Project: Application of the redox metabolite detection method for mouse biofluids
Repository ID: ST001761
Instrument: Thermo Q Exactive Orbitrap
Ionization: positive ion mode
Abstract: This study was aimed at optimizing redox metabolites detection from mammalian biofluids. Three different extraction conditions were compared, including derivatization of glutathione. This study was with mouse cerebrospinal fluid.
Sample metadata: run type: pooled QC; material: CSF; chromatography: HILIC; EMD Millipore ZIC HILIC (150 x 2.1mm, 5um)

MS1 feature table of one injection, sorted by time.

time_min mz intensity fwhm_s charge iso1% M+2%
14.43 190.050 2.8e4 59 - - -
14.43 218.895 2.7e4 64 - - -
14.43 305.268 2.6e4 56 - - -
14.43 256.983 2.1e4 36 - - -
14.43 539.162 1.9e4 23 - - -
14.46 136.950 1.0e5 414 - - -
14.46 160.120 2.5e4 30 - - -
14.46 125.060 2.4e4 29 - - -
14.46 154.050 2.0e4 29 - - -
14.46 157.086 1.9e4 87 - - -
14.46 101.071 1.9e4 12 - - -
14.48 226.097 2.7e4 74 - - -
14.48 297.057 2.0e4 12 - - -
14.48 223.096 2.0e4 11 - - -
14.48 136.112 1.7e4 9 - - -
14.51 236.113 2.9e4 87 - - -
14.53 118.050 2.3e4 6 - - -
14.53 275.163 1.9e4 15 - - -
14.53 126.102 1.8e4 9 - - -
14.56 137.071 3.4e4 60 - - -
14.56 362.210 2.6e4 83 - - -
14.56 136.076 2.2e4 36 - - -
14.56 552.291 1.7e4 24 - - -
14.58 121.101 2.0e4 26 - - -
14.58 195.138 1.9e4 27 - - -
14.61 226.159 3.5e4 123 - - -
14.61 408.272 3.2e4 212 - - -
14.61 150.091 2.2e4 17 - - -
14.61 180.044 1.8e4 15 - - -
14.61 193.170 1.7e4 14 - - -
14.61 143.048 1.7e4 15 - - -
14.63 430.000 4.9e4 23 - - -
14.63 130.097 4.7e4 27 - - -
14.63 175.111 4.0e4 18 - - -
14.63 252.159 3.5e4 150 - - -
14.63 708.487 2.8e4 65 - - -
14.63 380.336 2.3e4 78 - - -
14.63 177.112 2.2e4 36 - - -
14.63 209.165 2.1e4 15 - - -
14.63 138.104 2.1e4 18 - - -
14.63 181.170 1.9e4 24 - - -
14.63 112.039 1.7e4 23 - - -
14.63 294.206 1.7e4 12 - - -
14.63 400.253 1.6e4 23 - - -
14.63 291.252 1.6e4 44 - - -
14.66 74.094 4.8e4 9 - - -
14.66 177.123 2.9e4 26 - - -
14.66 261.946 1.7e4 9 - - -
14.68 197.101 5.3e4 26 - - -
14.68 421.321 3.8e4 100 - - -
14.68 116.071 3.2e4 50 - - -
14.68 180.159 2.3e4 61 - - -
14.68 378.900 2.1e4 39 - - -
14.68 266.914 1.8e4 35 - - -
14.68 155.982 1.8e4 33 - - -
14.68 155.081 1.6e4 21 - - -
14.71 158.092 5.5e4 27 - - -
14.71 207.109 4.8e4 24 - - -
14.71 456.938 3.9e4 18 - - -
14.71 119.040 2.5e4 21 - - -
14.71 273.253 2.1e4 9 - - -
14.71 326.146 1.6e4 11 - - -
14.73 222.112 3.1e4 87 - - -
14.73 70.065 2.5e4 30 - - -
14.73 74.113 2.3e4 151 - - -
14.73 112.095 2.3e4 42 - - -
14.73 133.101 2.2e4 21 - - -
14.73 126.091 1.9e4 29 - - -
14.76 176.116 9.2e4 32 - - -
14.76 184.130 7.5e4 26 - - -
14.76 372.065 4.1e4 30 - - -
14.76 98.984 4.0e4 98 - - -
14.76 219.083 2.4e4 23 - - -
14.76 145.122 1.7e4 11 - - -
14.76 422.337 1.7e4 12 - - -
14.78 175.113 4.2e4 35 - - -
14.78 136.112 2.0e4 17 - - -
14.81 237.169 2.6e4 270 - - -
14.81 122.084 2.4e4 23 - - -
14.83 175.112 3.2e4 41 - - -
14.83 206.067 3.2e4 107 - - -
14.83 225.196 2.9e4 71 - - -
14.83 187.132 2.8e4 84 - - -
14.83 167.104 2.8e4 38 - - -
14.83 193.159 2.4e4 56 - - -
14.83 300.201 2.3e4 38 - - -
14.83 155.154 2.2e4 17 - - -
14.83 229.091 2.1e4 15 - - -
14.83 308.279 1.8e4 20 - - -
14.83 493.349 1.7e4 15 - - -
14.86 185.118 5.1e4 32 - - -
14.86 435.300 4.4e4 20 - - -
14.86 476.394 4.4e4 66 - - -
14.86 160.181 3.6e4 153 - - -
14.86 274.910 3.4e4 225 - - -
14.86 350.326 3.1e4 205 - - -
14.86 212.164 2.9e4 278 - - -
14.86 234.149 2.7e4 170 - - -
14.86 472.339 2.6e4 59 - - -
14.86 251.046 2.6e4 80 - - -
14.86 614.482 2.5e4 23 - - -
14.86 74.079 2.5e4 210 - - -
14.86 240.180 2.5e4 9 - - -
14.86 239.128 2.3e4 61 - - -
14.86 154.134 2.1e4 21 - - -
14.86 621.438 2.1e4 15 - - -
14.86 278.268 2.0e4 56 - - -
14.86 91.054 1.8e4 9 - - -
14.89 448.290 4.1e4 77 - - -
14.89 280.162 2.4e4 69 - - -
14.89 180.102 2.1e4 18 - - -
14.89 209.165 2.1e4 11 - - -
14.89 251.070 1.9e4 56 - - -
14.89 448.349 1.8e4 9 - - -
14.91 193.122 3.3e4 81 - - -
14.91 124.076 1.6e4 26 - - -
14.94 174.112 1.9e4 27 - - -
14.94 422.865 1.7e4 15 - - -
14.94 600.468 1.6e4 14 - - -
14.96 178.123 3.2e4 207 - - -
14.96 79.021 2.5e4 113 - - -
14.96 573.491 2.0e4 17 - - -
14.96 289.273 1.9e4 45 - - -
14.99 394.352 3.8e4 68 - - -
14.99 308.885 3.0e4 133 - - -
14.99 254.175 2.4e4 112 - - -
14.99 87.044 2.3e4 53 - - -
14.99 181.170 2.1e4 14 - - -
14.99 116.002 1.9e4 44 - - -
14.99 417.238 1.9e4 33 - - -
14.99 196.133 1.8e4 30 - - -
15.01 180.159 3.1e4 228 - - -
15.01 405.299 1.9e4 9 - - -
15.04 168.138 3.5e4 109 - - -
15.04 327.252 2.4e4 41 - - -
15.04 539.163 2.1e4 23 - - -
15.04 159.100 2.1e4 15 - - -
15.04 141.066 1.8e4 21 - - -
15.04 112.076 1.6e4 29 - - -
15.06 798.996 3.7e4 24 - - -
15.06 252.123 2.9e4 249 - - -
15.06 147.076 2.7e4 65 - - -
15.06 172.141 2.1e4 24 - - -
15.09 230.140 2.5e4 78 - - -
15.09 129.102 2.3e4 21 - - -
15.09 759.220 2.2e4 92 - - -
15.09 476.321 2.0e4 15 - - -
15.09 480.233 1.7e4 14 - - -
15.11 201.160 2.0e4 36 - - -
15.11 89.107 2.0e4 41 - - -
15.14 139.018 1.0e5 15 - - -
15.14 414.006 2.9e4 12 - - -
15.14 126.128 1.7e4 11 - - -
15.14 151.075 1.7e4 20 - - -
15.16 213.185 2.2e4 9 - - -
15.19 374.062 4.5e4 27 - - -
15.19 170.165 3.5e4 107 - - -
15.19 332.999 3.2e4 98 - - -
15.19 220.133 2.6e4 262 - - -
15.21 488.300 3.4e4 81 - - -
15.21 327.077 3.1e4 170 - - -
15.21 194.154 2.8e4 115 - - -
15.21 117.102 2.7e4 194 - - -
15.21 261.946 2.4e4 48 - - -
15.21 239.128 2.3e4 24 - - -
15.21 154.123 2.2e4 74 - - -
15.21 129.066 1.9e4 44 - - -
15.21 153.102 1.9e4 48 - - -
15.21 113.071 1.8e4 11 - - -
15.21 136.112 1.8e4 18 - - -
15.21 169.170 1.6e4 9 - - -
15.21 165.139 1.6e4 8 - - -
15.24 244.190 2.9e4 224 - - -
15.24 203.143 2.8e4 191 - - -
15.24 332.005 2.6e4 90 - - -
15.24 273.253 2.1e4 33 - - -
15.24 159.157 2.1e4 15 - - -
15.24 91.054 1.9e4 23 - - -
15.26 221.074 1.8e4 38 - - -
15.26 170.129 1.7e4 12 - - -
15.29 223.096 2.4e4 32 - - -
15.29 100.039 2.2e4 98 - - -
15.29 190.050 2.1e4 62 - - -
15.31 139.018 1.1e5 14 - - -
15.31 460.269 2.8e4 87 - - -
15.31 143.081 2.4e4 45 - - -
15.31 140.959 2.3e4 136 - - -
15.31 201.160 2.0e4 18 - - -
15.31 239.102 1.7e4 15 - - -
15.34 189.135 4.9e4 21 - - -
15.34 317.149 3.1e4 101 - - -
15.34 102.013 2.5e4 57 - - -
15.34 708.487 2.4e4 65 - - -
15.34 512.415 2.4e4 56 - - -
15.34 278.247 1.9e4 14 - - -
15.34 127.050 1.8e4 42 - - -
15.34 200.128 1.8e4 12 - - -
15.36 664.461 3.2e4 145 - - -
15.36 188.942 2.3e4 23 - - -
15.36 305.268 2.3e4 39 - - -
